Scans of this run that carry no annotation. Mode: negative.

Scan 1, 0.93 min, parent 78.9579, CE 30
78.958 / 100.0
78.918 / 0.7

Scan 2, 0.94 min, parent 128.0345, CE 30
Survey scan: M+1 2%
128.035 / 100.0
82.029 / 3.6
120.846 / 2.8
60.018 / 2.6
61.011 / 2.4

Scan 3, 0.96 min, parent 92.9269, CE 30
92.927 / 100.0
79.658 / 1.9
62.771 / 1.7
54.032 / 1.6
56.634 / 1.4
54.252 / 1.4

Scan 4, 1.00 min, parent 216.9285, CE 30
96.959 / 100.0
96.969 / 80.8
78.958 / 47.9

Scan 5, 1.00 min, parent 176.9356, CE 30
78.958 / 100.0
158.925 / 25.9
176.936 / 11.1
141.867 / 10.9
133.008 / 5.3

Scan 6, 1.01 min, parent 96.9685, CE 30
78.958 / 100.0
96.968 / 12.2

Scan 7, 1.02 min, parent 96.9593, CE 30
78.958 / 100.0
96.959 / 50.1

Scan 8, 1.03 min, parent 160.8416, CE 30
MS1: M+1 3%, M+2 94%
160.842 / 100.0
152.903 / 0.6
66.908 / 0.5

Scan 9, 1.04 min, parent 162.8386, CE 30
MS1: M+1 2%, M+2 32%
162.839 / 100.0
154.956 / 0.6

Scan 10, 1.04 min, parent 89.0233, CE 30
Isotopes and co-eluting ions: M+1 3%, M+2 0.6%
89.023 / 100.0
87.008 / 2.4
71.013 / 1.2
82.977 / 1.2
51.939 / 0.9

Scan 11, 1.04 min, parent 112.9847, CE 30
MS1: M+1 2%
68.995 / 100.0
112.985 / 4.0

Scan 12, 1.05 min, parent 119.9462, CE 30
61.987 / 100.0

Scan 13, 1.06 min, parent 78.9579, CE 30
78.958 / 100.0

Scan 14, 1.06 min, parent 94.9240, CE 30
94.924 / 100.0
76.969 / 4.4
85.104 / 3.3

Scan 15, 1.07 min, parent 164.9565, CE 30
96.969 / 100.0
136.932 / 41.4
96.959 / 41.0
78.958 / 36.8
149.009 / 4.1

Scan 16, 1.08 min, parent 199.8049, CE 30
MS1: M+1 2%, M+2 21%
162.839 / 100.0
164.836 / 80.6
199.805 / 62.0

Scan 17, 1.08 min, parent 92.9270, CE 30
92.927 / 100.0
79.069 / 2.9
60.793 / 2.7
55.350 / 2.6
60.549 / 2.5
66.818 / 2.5
58.529 / 2.4
51.140 / 2.4
59.584 / 2.1

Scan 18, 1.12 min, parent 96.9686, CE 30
78.958 / 100.0
96.968 / 11.4

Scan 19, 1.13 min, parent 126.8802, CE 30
126.880 / 100.0
119.780 / 4.9
124.714 / 4.2
73.434 / 4.2
55.153 / 4.0
57.669 / 3.7

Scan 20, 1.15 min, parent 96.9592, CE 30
78.958 / 100.0
96.959 / 40.5

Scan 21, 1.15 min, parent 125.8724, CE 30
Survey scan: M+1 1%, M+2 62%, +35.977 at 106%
125.872 / 100.0
122.893 / 18.1
116.858 / 14.3
74.983 / 12.0

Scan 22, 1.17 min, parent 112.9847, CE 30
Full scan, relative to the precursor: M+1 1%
68.995 / 100.0

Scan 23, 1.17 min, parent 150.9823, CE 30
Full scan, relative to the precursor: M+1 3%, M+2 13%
106.992 / 100.0
63.002 / 46.7
136.016 / 22.3
150.982 / 8.6
92.927 / 7.7
122.951 / 7.1

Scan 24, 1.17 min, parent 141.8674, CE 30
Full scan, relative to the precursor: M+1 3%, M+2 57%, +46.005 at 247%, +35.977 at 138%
141.867 / 100.0
123.901 / 19.5
117.026 / 9.7
85.831 / 8.8
121.173 / 8.5
57.797 / 7.5
50.212 / 7.4
52.130 / 6.6

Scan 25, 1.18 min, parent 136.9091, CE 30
92.919 / 100.0
93.034 / 23.5
78.958 / 18.8
108.021 / 4.6

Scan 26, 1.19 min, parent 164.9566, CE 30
96.969 / 100.0
136.932 / 77.8
78.958 / 37.6
96.959 / 25.2
108.936 / 10.5
127.870 / 6.7

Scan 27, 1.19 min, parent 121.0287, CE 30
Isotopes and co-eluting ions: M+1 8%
121.029 / 100.0
61.987 / 28.0
93.033 / 5.0
92.627 / 3.5
103.506 / 2.9

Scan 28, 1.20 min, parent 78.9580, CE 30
78.958 / 100.0

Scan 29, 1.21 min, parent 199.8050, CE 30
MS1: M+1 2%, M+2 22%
162.839 / 100.0
164.836 / 90.9
199.805 / 67.7

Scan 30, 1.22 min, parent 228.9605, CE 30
78.958 / 100.0
96.969 / 92.8
182.954 / 91.8
138.964 / 61.5
154.959 / 28.3
210.951 / 25.4
168.042 / 15.1
138.980 / 9.3
181.898 / 8.4
165.205 / 7.5
166.960 / 7.2
184.877 / 6.1
165.192 / 5.6
170.894 / 5.6

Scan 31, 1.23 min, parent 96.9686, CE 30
78.958 / 100.0
96.968 / 11.4

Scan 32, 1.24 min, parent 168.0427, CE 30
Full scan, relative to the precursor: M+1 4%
78.958 / 100.0
124.958 / 29.0
124.885 / 18.6
122.894 / 15.4
61.987 / 13.9
80.968 / 5.3

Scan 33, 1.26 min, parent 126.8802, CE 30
126.880 / 100.0
120.574 / 3.7
115.323 / 3.6
99.513 / 3.3
51.193 / 3.2
52.782 / 3.0
85.588 / 2.9

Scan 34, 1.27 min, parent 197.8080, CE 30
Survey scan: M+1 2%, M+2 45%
162.839 / 100.0
197.809 / 58.2
160.842 / 42.6
103.919 / 24.7
61.987 / 24.0
122.893 / 13.4
123.901 / 10.8
165.206 / 10.0
73.947 / 4.6

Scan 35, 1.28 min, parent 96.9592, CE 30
78.958 / 100.0
96.959 / 53.1

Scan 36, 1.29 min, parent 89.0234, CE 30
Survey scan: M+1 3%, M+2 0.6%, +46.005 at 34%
89.023 / 100.0
71.013 / 3.4
87.008 / 3.2

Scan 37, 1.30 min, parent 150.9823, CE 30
108.019 / 100.0
136.016 / 4.2

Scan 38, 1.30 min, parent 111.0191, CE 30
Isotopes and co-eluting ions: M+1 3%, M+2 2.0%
111.019 / 100.0
65.185 / 1.5
74.655 / 1.4
76.758 / 1.4
52.546 / 1.3

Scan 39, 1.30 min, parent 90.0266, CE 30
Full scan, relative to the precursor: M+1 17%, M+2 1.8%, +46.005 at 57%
90.027 / 100.0
88.011 / 3.0
72.016 / 1.8
87.981 / 1.7
69.033 / 1.5
53.029 / 1.3

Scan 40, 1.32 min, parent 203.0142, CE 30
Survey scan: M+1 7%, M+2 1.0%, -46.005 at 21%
203.014 / 100.0
174.983 / 15.4
135.030 / 7.5
156.998 / 6.9
129.004 / 6.5
159.024 / 2.1
149.003 / 1.7
165.200 / 1.6
131.028 / 1.4
165.211 / 1.2
89.023 / 1.0
176.090 / 1.0
130.992 / 0.9
165.146 / 0.9

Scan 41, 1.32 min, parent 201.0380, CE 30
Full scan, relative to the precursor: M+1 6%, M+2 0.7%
89.023 / 100.0

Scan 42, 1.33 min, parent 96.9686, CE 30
78.958 / 100.0
96.968 / 12.1

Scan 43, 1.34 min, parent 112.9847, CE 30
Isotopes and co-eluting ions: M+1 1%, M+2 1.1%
68.995 / 100.0

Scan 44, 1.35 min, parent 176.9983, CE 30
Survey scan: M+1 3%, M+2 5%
133.008 / 100.0
176.999 / 22.4
149.003 / 15.3
141.867 / 10.7
78.958 / 9.6

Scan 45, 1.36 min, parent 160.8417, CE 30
160.842 / 100.0
143.864 / 2.2

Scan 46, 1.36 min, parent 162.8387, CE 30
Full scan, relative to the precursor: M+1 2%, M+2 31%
162.839 / 100.0
143.864 / 1.1

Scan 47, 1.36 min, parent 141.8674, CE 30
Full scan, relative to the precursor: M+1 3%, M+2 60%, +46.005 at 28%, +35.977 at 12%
141.868 / 100.0
123.901 / 19.4
89.023 / 9.7
118.086 / 5.5
96.964 / 4.3

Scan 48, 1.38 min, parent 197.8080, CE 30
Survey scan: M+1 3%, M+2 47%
162.839 / 100.0
197.808 / 48.4
160.842 / 41.6
61.987 / 40.3
123.901 / 35.8
130.087 / 28.5
103.919 / 25.1
122.893 / 20.5
153.899 / 17.8
141.912 / 8.0
152.904 / 7.1
78.958 / 5.8

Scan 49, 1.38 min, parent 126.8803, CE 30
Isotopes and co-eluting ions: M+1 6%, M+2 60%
126.880 / 100.0
90.005 / 2.9
59.016 / 2.9
56.955 / 2.5

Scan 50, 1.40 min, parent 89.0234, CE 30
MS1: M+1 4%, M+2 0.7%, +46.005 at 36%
89.023 / 100.0
71.013 / 4.7
87.008 / 2.4
64.068 / 0.9

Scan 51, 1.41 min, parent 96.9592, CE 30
78.958 / 100.0
96.959 / 56.8

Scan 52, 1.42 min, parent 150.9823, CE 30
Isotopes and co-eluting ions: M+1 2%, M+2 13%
106.992 / 100.0
63.002 / 43.7
136.016 / 10.5
150.983 / 5.8
94.992 / 5.4
108.020 / 4.2

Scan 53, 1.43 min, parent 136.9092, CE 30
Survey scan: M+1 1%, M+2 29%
92.919 / 100.0
93.033 / 15.5
108.021 / 4.5

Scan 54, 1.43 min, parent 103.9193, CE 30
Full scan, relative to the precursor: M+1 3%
103.919 / 100.0
74.024 / 3.9
87.924 / 3.5
57.029 / 3.2

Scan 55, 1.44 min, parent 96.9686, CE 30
78.958 / 100.0
96.968 / 11.9

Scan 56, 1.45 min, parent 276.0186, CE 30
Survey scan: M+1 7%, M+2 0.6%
186.022 / 100.0
248.023 / 34.8
103.919 / 27.3
102.948 / 18.5
230.013 / 14.9
181.897 / 13.2
204.032 / 9.4
130.087 / 7.7
87.924 / 7.6

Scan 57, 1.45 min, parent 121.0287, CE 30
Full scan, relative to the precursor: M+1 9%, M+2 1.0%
121.029 / 100.0
61.987 / 14.9
93.033 / 6.7
52.015 / 2.7

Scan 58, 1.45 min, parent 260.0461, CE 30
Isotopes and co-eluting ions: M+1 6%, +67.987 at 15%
130.087 / 100.0
260.046 / 50.2
232.051 / 35.0
221.843 / 25.9
230.035 / 23.7
223.840 / 10.4
165.209 / 9.6
90.970 / 9.0
146.961 / 6.9
61.987 / 6.0
78.958 / 5.4
103.920 / 5.2
129.918 / 4.3

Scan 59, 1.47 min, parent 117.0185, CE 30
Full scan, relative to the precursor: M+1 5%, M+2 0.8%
73.028 / 100.0
117.018 / 11.9
99.008 / 8.1

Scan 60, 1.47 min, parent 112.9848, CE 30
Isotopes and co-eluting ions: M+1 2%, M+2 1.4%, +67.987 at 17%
68.995 / 100.0

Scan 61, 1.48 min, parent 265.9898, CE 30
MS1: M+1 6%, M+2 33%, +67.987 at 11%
135.031 / 100.0
219.983 / 13.1
219.846 / 9.6

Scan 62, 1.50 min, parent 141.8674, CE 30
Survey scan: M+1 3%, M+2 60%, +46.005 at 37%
141.868 / 100.0
123.901 / 17.7
139.116 / 4.8
87.086 / 3.9
66.906 / 3.7
98.059 / 3.5

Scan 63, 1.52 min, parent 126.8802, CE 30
126.880 / 100.0
83.049 / 4.7
64.948 / 3.1

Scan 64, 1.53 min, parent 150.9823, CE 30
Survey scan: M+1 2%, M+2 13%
106.992 / 100.0
63.002 / 45.4
136.016 / 10.6
150.982 / 5.6
94.992 / 4.2

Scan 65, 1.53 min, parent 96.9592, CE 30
78.958 / 100.0
96.959 / 61.0

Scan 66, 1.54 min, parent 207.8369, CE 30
103.919 / 100.0
127.869 / 90.6
87.924 / 89.0
61.987 / 65.5
159.860 / 55.0
162.839 / 52.5
125.872 / 47.6
162.982 / 37.9
118.992 / 36.4
163.847 / 31.9
157.863 / 30.9
104.927 / 23.2
163.928 / 12.9
75.002 / 10.6

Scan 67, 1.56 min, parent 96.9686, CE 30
78.958 / 100.0
96.968 / 12.2

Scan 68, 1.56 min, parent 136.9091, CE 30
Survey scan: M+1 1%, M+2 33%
92.919 / 100.0
93.034 / 20.9
87.924 / 4.7

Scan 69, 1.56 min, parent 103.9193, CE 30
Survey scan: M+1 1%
103.919 / 100.0
87.924 / 5.1
75.972 / 2.8
65.912 / 2.3

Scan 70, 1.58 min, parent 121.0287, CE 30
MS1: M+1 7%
121.029 / 100.0
93.034 / 7.0
61.987 / 5.7
95.067 / 3.4
67.076 / 3.3

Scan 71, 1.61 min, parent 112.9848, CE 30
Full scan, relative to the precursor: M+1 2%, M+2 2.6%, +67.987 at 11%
68.995 / 100.0

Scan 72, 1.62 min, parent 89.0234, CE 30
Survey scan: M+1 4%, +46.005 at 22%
89.023 / 100.0
71.013 / 2.3
87.007 / 1.7
54.901 / 0.9

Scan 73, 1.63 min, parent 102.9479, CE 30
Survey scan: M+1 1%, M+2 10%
87.924 / 100.0
59.013 / 46.2
57.033 / 31.2
73.028 / 23.8

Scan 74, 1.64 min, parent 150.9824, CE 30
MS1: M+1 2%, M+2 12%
106.992 / 100.0
63.002 / 41.1
136.016 / 8.6
150.982 / 4.9
94.992 / 4.2

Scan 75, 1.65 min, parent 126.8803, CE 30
126.880 / 100.0
86.251 / 3.0

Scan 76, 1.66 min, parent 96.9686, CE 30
78.958 / 100.0
96.968 / 12.6

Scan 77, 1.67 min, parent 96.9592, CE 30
78.958 / 100.0
96.959 / 62.3

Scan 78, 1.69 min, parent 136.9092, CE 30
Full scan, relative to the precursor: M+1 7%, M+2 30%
92.919 / 100.0
93.034 / 16.3
87.924 / 4.2

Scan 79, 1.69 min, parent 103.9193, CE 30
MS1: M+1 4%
103.919 / 100.0
87.924 / 4.3
55.944 / 2.3

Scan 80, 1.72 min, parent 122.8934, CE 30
122.893 / 100.0
78.997 / 73.7
94.992 / 48.7
95.013 / 15.0
79.956 / 14.5
105.935 / 11.7
87.924 / 11.2
107.039 / 9.0

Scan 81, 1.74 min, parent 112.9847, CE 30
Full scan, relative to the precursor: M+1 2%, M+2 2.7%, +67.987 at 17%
68.995 / 100.0

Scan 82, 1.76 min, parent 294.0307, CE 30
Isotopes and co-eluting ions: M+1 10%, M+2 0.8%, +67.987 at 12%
127.966 / 100.0
164.072 / 90.6
147.044 / 81.1
173.972 / 69.3
294.031 / 45.8
164.926 / 22.5
136.910 / 21.1
72.008 / 20.2
165.213 / 14.2
61.987 / 13.4
148.871 / 12.1
66.040 / 10.9

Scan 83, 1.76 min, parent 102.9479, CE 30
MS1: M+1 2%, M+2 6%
87.924 / 100.0
59.013 / 36.2
57.033 / 21.3

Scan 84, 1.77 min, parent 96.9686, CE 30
78.958 / 100.0
96.968 / 12.2

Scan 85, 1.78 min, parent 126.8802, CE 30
126.880 / 100.0
111.870 / 5.1
73.087 / 4.9

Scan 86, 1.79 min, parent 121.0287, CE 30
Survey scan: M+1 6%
121.029 / 100.0
93.034 / 7.7
61.987 / 7.2
69.069 / 3.5

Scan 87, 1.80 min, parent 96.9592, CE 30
78.958 / 100.0
96.959 / 73.6

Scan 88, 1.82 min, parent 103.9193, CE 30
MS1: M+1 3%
103.919 / 100.0
87.924 / 3.1
58.954 / 2.2
57.378 / 1.9

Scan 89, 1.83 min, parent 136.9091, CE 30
92.919 / 100.0
93.034 / 18.4
87.924 / 6.3

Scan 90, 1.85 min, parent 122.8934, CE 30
122.893 / 100.0
78.997 / 78.5
95.013 / 25.6
87.924 / 24.6
94.992 / 24.5
79.956 / 16.0
67.954 / 9.7
55.909 / 9.0

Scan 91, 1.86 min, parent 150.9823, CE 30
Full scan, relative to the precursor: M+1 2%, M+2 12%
106.992 / 100.0
63.002 / 46.3
136.016 / 9.2
150.982 / 5.0
94.992 / 4.9

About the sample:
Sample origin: Homo sapiens
Instrument: Thermo Q Exactive Orbitrap
Method: negative mode, reversed phase
Strain: 5637 bladder cancer cell line
Treatment: normoxia (control)
Material: cultured cells
Time: 24 h
Sample: sample source: 5637 cells
Dataset: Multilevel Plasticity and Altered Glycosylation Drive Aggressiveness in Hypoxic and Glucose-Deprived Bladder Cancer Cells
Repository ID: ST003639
